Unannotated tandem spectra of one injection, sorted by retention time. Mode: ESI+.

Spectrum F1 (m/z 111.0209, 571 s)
peak_list = {
    110.086: 411,
    111.022: 999,
    111.057: 566,
    111.083: 374
}

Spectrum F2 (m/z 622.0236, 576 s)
peak_list = {
    156.920: 725,
    157.125: 709,
    183.861: 733,
    190.969: 475,
    196.008: 500,
    228.122: 588,
    288.934: 636,
    298.038: 709,
    352.009: 580,
    378.069: 467,
    393.989: 902,
    404.013: 999,
    413.973: 580,
    414.952: 604,
    420.178: 507,
    517.011: 467,
    539.996: 532,
    619.539: 701
}

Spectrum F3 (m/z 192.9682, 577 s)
peak_list = {
    111.090: 144,
    150.939: 144,
    151.105: 156,
    151.942: 999,
    153.120: 28,
    169.949: 78,
    174.959: 122
}

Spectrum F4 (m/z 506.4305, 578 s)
peak_list = {
    80.946: 208,
    118.965: 272,
    141.162: 241,
    183.209: 999,
    184.217: 278,
    255.249: 267,
    265.192: 864,
    281.301: 225,
    282.283: 477,
    291.080: 216,
    299.300: 205,
    337.129: 247,
    359.041: 202,
    448.403: 205,
    460.074: 199,
    467.176: 270,
    470.199: 210,
    503.410: 250
}

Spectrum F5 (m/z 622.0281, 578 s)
peak_list = {
    229.987: 142,
    230.127: 122,
    250.967: 166,
    291.207: 134,
    332.936: 136,
    377.968: 126,
    385.132: 119,
    447.287: 140,
    462.833: 153,
    477.985: 138,
    540.006: 170,
    544.349: 174,
    558.023: 245,
    603.585: 142,
    619.434: 304,
    619.532: 121,
    619.780: 117,
    622.027: 999
}

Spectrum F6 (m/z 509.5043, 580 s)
peak_list = {
    82.995: 195,
    100.120: 205,
    173.083: 168,
    183.207: 329,
    226.108: 168,
    243.249: 138,
    253.262: 150,
    254.248: 465,
    271.273: 238,
    282.278: 958,
    310.313: 145,
    318.790: 193,
    322.017: 145,
    397.007: 202,
    404.789: 147,
    469.375: 361,
    507.289: 154,
    509.501: 999
}

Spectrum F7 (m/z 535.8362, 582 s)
peak_list = {
    183.078: 230,
    274.799: 280,
    282.278: 816,
    292.815: 208,
    299.298: 332,
    300.307: 212,
    318.793: 999,
    336.800: 318,
    363.785: 260,
    379.777: 212,
    381.797: 384,
    408.788: 623,
    426.792: 235,
    453.785: 438,
    469.801: 370,
    471.807: 525,
    489.816: 798,
    513.838: 247
}

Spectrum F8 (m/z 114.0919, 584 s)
peak_list = {
    86.945: 141,
    114.092: 999
}

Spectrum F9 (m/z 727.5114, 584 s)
peak_list = {
    117.056: 65,
    170.060: 53,
    173.154: 90,
    194.141: 90,
    206.139: 73,
    231.193: 103,
    233.172: 80,
    400.984: 56,
    425.858: 55,
    447.323: 60,
    515.466: 60,
    653.154: 52,
    698.512: 53,
    715.803: 55,
    719.481: 63,
    725.020: 222,
    725.544: 86,
    727.508: 999
}

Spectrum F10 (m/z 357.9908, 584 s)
peak_list = {
    87.093: 647,
    151.986: 656,
    158.995: 408,
    176.986: 519,
    206.001: 416,
    209.123: 559,
    212.038: 495,
    228.121: 999,
    228.153: 671,
    228.744: 391,
    229.127: 623,
    266.011: 464,
    273.035: 488,
    275.820: 639,
    277.951: 344,
    299.045: 519,
    300.029: 671,
    356.325: 431
}

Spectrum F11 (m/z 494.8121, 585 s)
peak_list = {
    183.207: 352,
    274.338: 375,
    318.792: 535,
    347.719: 328,
    363.792: 342,
    408.797: 802,
    409.070: 422,
    410.194: 333,
    413.187: 338,
    422.993: 633,
    426.813: 483,
    432.133: 333,
    451.783: 366,
    471.798: 999,
    473.277: 361,
    476.388: 328,
    477.422: 497,
    489.804: 694
}

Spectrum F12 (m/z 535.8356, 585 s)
peak_list = {
    107.086: 205,
    117.960: 202,
    246.806: 251,
    271.282: 179,
    273.798: 207,
    274.806: 546,
    282.280: 999,
    294.070: 190,
    318.703: 186,
    318.800: 304,
    363.787: 867,
    381.807: 242,
    408.785: 734,
    469.797: 446,
    471.811: 404,
    489.824: 267,
    494.820: 211,
    508.026: 186
}

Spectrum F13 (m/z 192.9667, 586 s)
peak_list = {
    107.967: 215,
    133.935: 147,
    137.092: 175,
    149.069: 169,
    150.965: 180,
    151.938: 999,
    151.976: 217,
    152.059: 55,
    152.939: 241,
    153.932: 171,
    169.953: 296,
    171.953: 129
}

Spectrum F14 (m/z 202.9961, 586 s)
peak_list = {
    116.979: 264,
    117.992: 208,
    118.976: 185,
    135.970: 345,
    135.989: 309,
    136.003: 290,
    143.971: 823,
    144.970: 290,
    146.004: 312,
    151.981: 257,
    160.947: 234,
    161.966: 999,
    163.969: 270,
    178.959: 394,
    179.947: 185,
    179.975: 199,
    196.945: 244,
    197.992: 582
}

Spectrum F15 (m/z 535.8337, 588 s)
peak_list = {
    197.119: 208,
    272.809: 288,
    274.799: 340,
    282.278: 315,
    283.280: 309,
    300.304: 196,
    304.834: 222,
    318.790: 698,
    320.088: 229,
    363.790: 618,
    408.785: 208,
    451.792: 354,
    453.780: 317,
    471.793: 999,
    478.361: 198,
    489.807: 536,
    490.806: 202,
    512.827: 317
}

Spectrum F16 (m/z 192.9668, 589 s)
peak_list = {
    151.899: 138,
    151.942: 999,
    152.936: 208,
    155.111: 94,
    166.098: 133,
    168.947: 188,
    169.953: 267,
    170.948: 129
}

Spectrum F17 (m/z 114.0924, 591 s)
peak_list = {
    86.061: 238,
    114.093: 999
}

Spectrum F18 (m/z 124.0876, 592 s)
peak_list = {
    123.093: 106,
    123.963: 9,
    124.038: 20,
    124.088: 999,
    124.152: 9
}

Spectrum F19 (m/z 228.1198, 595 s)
peak_list = {
    138.973: 144,
    142.992: 106,
    159.958: 96,
    174.987: 146,
    177.958: 260,
    178.994: 164,
    182.961: 269,
    183.102: 33,
    200.980: 264,
    223.993: 153,
    228.120: 999
}

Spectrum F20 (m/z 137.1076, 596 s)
peak_list = {
    97.075: 237,
    137.108: 999
}

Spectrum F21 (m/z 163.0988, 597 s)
peak_list = {
    107.063: 754,
    147.091: 500,
    148.095: 683,
    160.088: 999
}

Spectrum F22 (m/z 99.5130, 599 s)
peak_list = {
    76.934: 71,
    78.002: 219,
    79.003: 120,
    82.996: 165,
    83.999: 119,
    87.009: 166,
    88.005: 957,
    89.003: 999,
    91.009: 95,
    92.952: 138,
    97.010: 535,
    98.001: 110
}

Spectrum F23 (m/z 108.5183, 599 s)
peak_list = {
    77.009: 237,
    87.004: 574,
    89.009: 999,
    92.033: 121,
    94.947: 182,
    97.936: 346,
    98.939: 42,
    99.121: 82,
    99.946: 273,
    102.947: 258
}

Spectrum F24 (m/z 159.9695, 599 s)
peak_list = {
    98.975: 196,
    105.955: 254,
    115.981: 999,
    117.952: 75,
    128.948: 468,
    131.984: 211,
    135.957: 147,
    137.968: 257,
    141.943: 188,
    141.963: 600,
    154.992: 167,
    159.967: 387
}

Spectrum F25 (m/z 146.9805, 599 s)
peak_list = {
    90.902: 170,
    101.964: 360,
    102.981: 123,
    106.003: 248,
    106.966: 112,
    118.966: 628,
    119.974: 287,
    121.973: 312,
    123.969: 480,
    128.971: 134,
    131.101: 78,
    131.970: 128,
    133.964: 226,
    134.967: 170,
    146.980: 999
}

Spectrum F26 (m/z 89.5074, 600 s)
peak_list = {
    77.001: 57,
    77.933: 34,
    78.000: 254,
    79.000: 35,
    82.000: 39,
    82.997: 41,
    83.997: 58,
    84.946: 24,
    86.009: 62,
    87.005: 999,
    88.006: 55
}

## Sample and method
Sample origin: Homo sapiens
Mass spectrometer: maXis
Preparation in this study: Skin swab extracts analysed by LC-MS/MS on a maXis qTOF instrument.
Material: skin swab extract
Dataset: skin swabs
